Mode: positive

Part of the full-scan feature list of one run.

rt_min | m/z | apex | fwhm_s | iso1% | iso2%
7.15 | 204.624 | 7.5e3 | 4 | - | -
7.15 | 334.207 | 6.9e3 | 3 | - | -
7.15 | 293.177 | 6.4e3 | 3 | - | -
7.15 | 481.199 | 5.5e3 | 3 | 27 | -
7.15 | 497.172 | 5.5e3 | 3 | - | -
7.15 | 513.144 | 4.8e3 | 3 | - | -
7.15 | 572.371 | 1.3e4 | 4 | 32 | 9
7.15 | 430.210 | 9.3e3 | 3 | 21 | -
7.15 | 238.222 | 8.2e3 | 3 | - | -
7.15 | 334.203 | 6.9e3 | 3 | - | -
7.16 | 428.334 | 5.1e3 | 13 | - | -
7.17 | 706.589 | 5.0e3 | 21 | - | -
7.17 | 209.120 | 1.3e4 | 2 | - | -
7.17 | 463.239 | 7.0e3 | 3 | 26 | -
7.17 | 287.236 | 6.1e3 | 3 | - | -
7.18 | 401.265 | 1.4e4 | 3 | 24 | -
7.18 | 185.111 | 6.1e3 | 3 | - | -
7.18 | 261.130 | 4.8e3 | 4 | - | -
7.19 | 149.081 | 4.5e3 | 50 | - | -
7.19 | 409.292 | 4.9e3 | 3 | 25 | -
7.20 | 372.271 | 5.2e3 | 4 | 45 | -
7.20 | 343.286 | 9.1e3 | 30 | - | -
7.21 | 359.151 | 1.3e4 | 2 | - | -
7.21 | 285.221 | 1.1e4 | 3 | 23 | -
7.21 | 325.199 | 7.1e3 | 3 | 32 | 30
7.21 | 347.193 | 4.3e3 | 4 | - | -
7.21 | 603.536 | 6.9e3 | 7 | - | -
7.22 | 252.643 | 2.9e4 | 4 | 12 | -
7.22 | 751.395 | 2.4e4 | 3 | 37 | 15
7.22 | 504.278 | 1.9e4 | 3 | 24 | -
7.22 | 461.233 | 1.2e4 | 3 | 28 | -
7.22 | 300.288 | 8.9e3 | 3 | 21 | -
7.22 | 522.247 | 8.5e3 | 4 | 31 | -
7.22 | 456.226 | 7.8e3 | 3 | 16 | -
7.22 | 253.141 | 7.1e3 | 2 | - | -
7.22 | 353.264 | 4.9e3 | 3 | - | -
7.22 | 858.552 | 4.9e3 | 2 | 46 | -
7.22 | 229.142 | 4.8e3 | 5 | - | -
7.22 | 484.250 | 4.4e3 | 3 | - | -
7.22 | 207.103 | 4.3e3 | 3 | - | -
7.23 | 377.265 | 2.8e4 | 3 | 29 | -
7.23 | 466.721 | 2.1e4 | 2 | - | -
7.23 | 374.258 | 1.9e4 | 2 | 45 | -
7.23 | 429.780 | 1.9e4 | 3 | 49 | -
7.23 | 294.315 | 1.7e4 | 3 | 24 | -
7.23 | 423.260 | 1.2e4 | 3 | 34 | -
7.23 | 189.129 | 1.2e4 | 2 | 39 | -
7.23 | 319.195 | 1.1e4 | 3 | 20 | -
7.23 | 206.105 | 1.0e4 | 3 | 26 | -
7.23 | 246.231 | 8.3e3 | 3 | - | -
7.23 | 445.267 | 7.1e3 | 3 | - | -
7.23 | 388.392 | 6.6e3 | 3 | 29 | -
7.23 | 366.269 | 6.1e3 | 2 | 62 | -
7.23 | 312.325 | 6.0e3 | 3 | - | -
7.23 | 466.832 | 5.6e3 | 2 | - | -
7.23 | 485.305 | 5.3e3 | 2 | 65 | -
7.23 | 411.202 | 4.5e3 | 3 | - | -
7.24 | 131.000 | 4.4e3 | 3 | - | -
7.24 | 393.227 | 4.3e3 | 3 | - | -
7.24 | 526.314 | 2.2e4 | 9 | 25 | -
7.25 | 386.260 | 1.9e4 | 2 | 46 | -
7.25 | 733.399 | 8.2e3 | 3 | 48 | -
7.25 | 441.781 | 8.1e3 | 3 | 50 | -
7.25 | 530.359 | 7.0e3 | 6 | 28 | -
7.25 | 560.404 | 4.5e3 | 5 | 43 | -
7.25 | 463.236 | 3.2e4 | 3 | 23 | -
7.25 | 104.106 | 2.3e4 | 4 | - | -
7.25 | 361.274 | 1.6e4 | 2 | - | -
7.25 | 343.193 | 1.6e4 | 2 | - | -
7.25 | 269.224 | 1.1e4 | 3 | 22 | -
7.25 | 398.257 | 9.4e3 | 2 | - | -
7.25 | 398.760 | 7.8e3 | 4 | - | -
7.25 | 417.233 | 7.2e3 | 3 | - | -
7.25 | 447.260 | 5.4e3 | 3 | - | -
7.26 | 533.386 | 1.4e4 | 87 | - | -
7.26 | 274.673 | 9.1e3 | 3 | 35 | -
7.26 | 201.130 | 7.1e3 | 3 | 41 | -
7.26 | 480.225 | 6.2e3 | 3 | 27 | -
7.26 | 548.295 | 5.4e3 | 10 | 34 | -
7.26 | 435.199 | 4.3e3 | 3 | 30 | 107
7.27 | 485.112 | 1.9e4 | 3 | 33 | 25
7.27 | 299.257 | 8.1e3 | 3 | - | -
7.27 | 445.118 | 5.0e3 | 3 | 43 | -
7.27 | 437.197 | 5.0e3 | 5 | - | -
7.27 | 282.277 | 6.7e3 | 4 | - | -
7.28 | 335.151 | 1.2e4 | 3 | 24 | -
7.28 | 372.276 | 5.5e3 | 6 | - | -
7.28 | 412.780 | 4.9e3 | 4 | - | -
7.29 | 317.177 | 2.1e4 | 3 | 21 | -
7.29 | 744.589 | 6.5e3 | 7 | - | -
7.29 | 301.199 | 5.2e3 | 3 | - | -
7.30 | 450.292 | 4.7e3 | 8 | - | -
7.30 | 406.262 | 4.4e3 | 2 | - | -
7.30 | 370.276 | 4.4e3 | 4 | - | -
7.31 | 514.325 | 7.8e3 | 3 | - | -
7.31 | 751.407 | 7.6e3 | 3 | - | -
7.32 | 379.278 | 1.0e4 | 3 | - | -
7.32 | 189.131 | 2.5e4 | 4 | 33 | -
7.32 | 303.663 | 5.2e3 | 4 | - | -
7.32 | 340.391 | 4.9e3 | 4 | - | -
7.33 | 423.259 | 3.0e4 | 3 | 34 | 19
7.33 | 456.225 | 2.5e4 | 3 | 23 | -
7.33 | 393.232 | 2.3e4 | 3 | 24 | -
7.33 | 383.244 | 2.0e4 | 3 | 49 | -
7.33 | 411.203 | 1.9e4 | 3 | 26 | -
7.33 | 548.402 | 1.2e4 | 3 | 53 | -
7.33 | 539.161 | 1.1e4 | 4 | 43 | 34
7.33 | 207.104 | 1.0e4 | 3 | 28 | -
7.33 | 507.217 | 1.0e4 | 3 | 29 | -
7.33 | 360.221 | 9.9e3 | 3 | - | -
7.33 | 523.186 | 8.2e3 | 3 | - | -
7.33 | 175.147 | 5.7e3 | 3 | - | -
7.33 | 190.130 | 5.4e3 | 4 | - | -
7.33 | 524.210 | 5.3e3 | 2 | - | -
7.33 | 163.148 | 5.2e3 | 3 | - | -
7.33 | 534.391 | 5.1e3 | 9 | 22 | -
7.33 | 589.917 | 4.8e3 | 4 | 92 | -
7.33 | 818.431 | 4.5e3 | 3 | 65 | -
7.33 | 206.105 | 2.3e4 | 4 | 23 | -
7.33 | 326.306 | 1.5e4 | 4 | 21 | -
7.33 | 265.250 | 1.5e4 | 3 | 18 | -
7.33 | 576.905 | 1.1e4 | 4 | 24 | -
7.33 | 543.408 | 8.5e3 | 2 | 95 | -
7.33 | 384.243 | 8.1e3 | 2 | 57 | -
7.33 | 461.217 | 8.0e3 | 3 | - | -
7.33 | 744.581 | 6.9e3 | 2 | - | -
7.33 | 281.247 | 6.9e3 | 3 | - | -
7.33 | 161.131 | 6.8e3 | 3 | - | -
7.33 | 131.001 | 5.3e3 | 4 | - | -
7.33 | 479.188 | 4.8e3 | 4 | - | -
7.33 | 793.515 | 4.7e3 | 3 | - | -
7.34 | 246.228 | 2.7e4 | 4 | - | -
7.34 | 493.321 | 2.0e4 | 3 | - | -
7.34 | 536.406 | 1.7e4 | 3 | - | -
7.34 | 558.392 | 4.3e3 | 4 | - | -
7.35 | 399.262 | 9.2e3 | 3 | - | -
7.35 | 428.284 | 8.6e3 | 2 | - | -
7.35 | 335.159 | 6.1e3 | 2 | - | -
7.37 | 706.592 | 8.2e3 | 11 | - | -
7.38 | 299.257 | 1.4e4 | 3 | 21 | -
7.39 | 184.984 | 9.8e3 | 57 | - | -
7.39 | 416.388 | 6.8e3 | 3 | - | -
7.39 | 133.063 | 4.9e3 | 65 | - | -
7.39 | 142.982 | 7.5e3 | 3 | - | -
7.39 | 428.335 | 6.5e3 | 4 | 30 | -
7.40 | 472.362 | 5.3e3 | 7 | - | -
7.41 | 735.416 | 1.6e4 | 2 | 40 | 12
7.41 | 361.234 | 1.4e4 | 16 | - | -
7.41 | 143.959 | 6.9e3 | 25 | - | -
7.41 | 412.777 | 5.2e3 | 14 | - | -
7.41 | 142.977 | 7.1e3 | 5 | - | -
7.41 | 752.517 | 5.0e3 | 2 | - | -
7.42 | 400.274 | 4.3e3 | 4 | - | -
7.43 | 730.526 | 4.8e3 | 6 | 35 | -
7.44 | 369.185 | 1.2e4 | 2 | - | -
7.44 | 308.189 | 1.2e4 | 3 | 20 | -
7.44 | 381.299 | 8.4e3 | 3 | - | -
7.44 | 372.272 | 5.6e3 | 9 | - | -
7.44 | 333.239 | 5.2e3 | 3 | - | -
7.44 | 326.161 | 7.7e3 | 3 | - | -
7.46 | 351.218 | 1.6e4 | 3 | 36 | -
7.46 | 518.357 | 1.4e4 | 3 | 26 | -
7.46 | 293.225 | 9.2e3 | 3 | 23 | -
7.46 | 435.180 | 8.7e3 | 3 | 32 | -
7.46 | 768.580 | 8.5e3 | 5 | - | -
7.46 | 756.552 | 7.8e3 | 5 | - | -
7.46 | 383.165 | 6.3e3 | 2 | 26 | -
7.46 | 389.176 | 4.7e3 | 3 | - | -
7.46 | 247.167 | 4.3e3 | 5 | - | -
7.47 | 437.190 | 4.3e3 | 4 | - | -
7.47 | 752.519 | 5.6e3 | 4 | - | -
7.48 | 305.247 | 2.7e4 | 3 | 19 | -
7.48 | 182.961 | 4.7e3 | 61 | - | -
7.48 | 480.343 | 4.8e3 | 5 | - | -
7.48 | 383.276 | 4.6e3 | 7 | - | -
7.49 | 562.422 | 1.3e4 | 4 | 34 | -
7.49 | 217.104 | 7.3e3 | 21 | - | -
7.49 | 679.419 | 7.2e3 | 3 | 41 | -
7.49 | 370.277 | 7.1e3 | 7 | - | -
7.49 | 378.297 | 6.6e3 | 6 | - | -
7.50 | 325.271 | 7.8e3 | 4 | 23 | -
7.50 | 428.333 | 6.1e3 | 5 | - | -
7.50 | 149.081 | 5.2e3 | 11 | - | -
7.50 | 251.237 | 4.8e3 | 3 | - | -
7.51 | 321.211 | 1.7e4 | 2 | - | -
7.51 | 338.342 | 1.2e4 | 2 | - | -
7.51 | 241.883 | 9.1e3 | 2 | - | -
7.51 | 310.310 | 7.3e3 | 6 | - | -
7.52 | 256.263 | 2.3e4 | 4 | - | -
7.52 | 343.286 | 2.2e4 | 11 | 14 | -
7.52 | 456.441 | 4.5e3 | 3 | - | -
7.52 | 427.283 | 2.1e4 | 1 | - | -
7.52 | 225.911 | 5.5e3 | 9 | - | -
7.53 | 403.282 | 2.2e4 | 2 | 21 | -
7.53 | 744.591 | 1.3e4 | 13 | - | -
7.53 | 210.127 | 7.2e3 | 3 | - | -
7.53 | 465.252 | 5.0e3 | 3 | - | -
7.53 | 798.537 | 4.6e3 | 9 | - | -
7.53 | 363.287 | 4.3e3 | 4 | - | -
7.54 | 255.232 | 1.5e4 | 3 | - | -
